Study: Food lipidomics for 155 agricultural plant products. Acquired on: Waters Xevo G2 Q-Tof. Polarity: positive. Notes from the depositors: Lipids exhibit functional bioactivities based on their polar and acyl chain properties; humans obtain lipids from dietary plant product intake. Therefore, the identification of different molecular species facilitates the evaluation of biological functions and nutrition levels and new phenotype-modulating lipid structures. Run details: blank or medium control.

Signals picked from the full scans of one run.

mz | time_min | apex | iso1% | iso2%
227.162 | 3.79 | 2.0e2 | - | -
171.155 | 3.79 | 4.1e2 | - | -
413.261 | 3.80 | 3.2e2 | - | -
185.116 | 3.82 | 5.1e2 | - | -
458.427 | 3.82 | 5.9e2 | - | -
449.374 | 3.82 | 2.4e2 | - | -
183.151 | 3.83 | 5.8e2 | - | -
307.194 | 3.83 | 4.6e2 | - | -
506.421 | 3.83 | 4.4e2 | - | -
129.103 | 3.83 | 4.0e2 | - | -
458.410 | 3.83 | 3.8e2 | - | -
450.343 | 3.83 | 3.0e2 | - | -
301.213 | 3.84 | 3.7e2 | - | -
153.132 | 3.84 | 3.2e2 | - | -
151.127 | 3.84 | 2.6e2 | - | -
485.435 | 3.85 | 3.5e2 | - | -
485.421 | 3.86 | 3.9e2 | - | -
429.383 | 3.86 | 2.8e2 | - | -
505.400 | 3.86 | 2.1e2 | - | -
419.317 | 3.86 | 3.3e2 | - | -
458.409 | 3.86 | 3.2e2 | - | -
142.123 | 3.86 | 2.7e2 | - | -
167.033 | 3.87 | 4.4e2 | - | -
199.171 | 3.87 | 4.0e2 | - | -
248.160 | 3.87 | 2.5e2 | - | -
111.087 | 3.88 | 3.9e2 | - | -
419.306 | 3.88 | 2.8e2 | - | -
207.162 | 3.89 | 3.5e2 | - | -
493.249 | 3.89 | 2.1e2 | - | -
429.395 | 3.89 | 2.0e2 | - | -
279.163 | 3.90 | 5.0e2 | - | -
447.346 | 3.90 | 3.4e2 | - | -
263.203 | 3.90 | 2.1e2 | - | -
392.274 | 3.91 | 3.3e2 | - | -
464.148 | 3.91 | 4.2e2 | - | -
137.103 | 3.91 | 2.1e2 | - | -
564.429 | 3.92 | 4.2e2 | - | -
428.379 | 3.93 | 4.8e2 | - | -
419.312 | 3.93 | 2.2e2 | - | -
444.403 | 3.94 | 3.8e2 | - | -
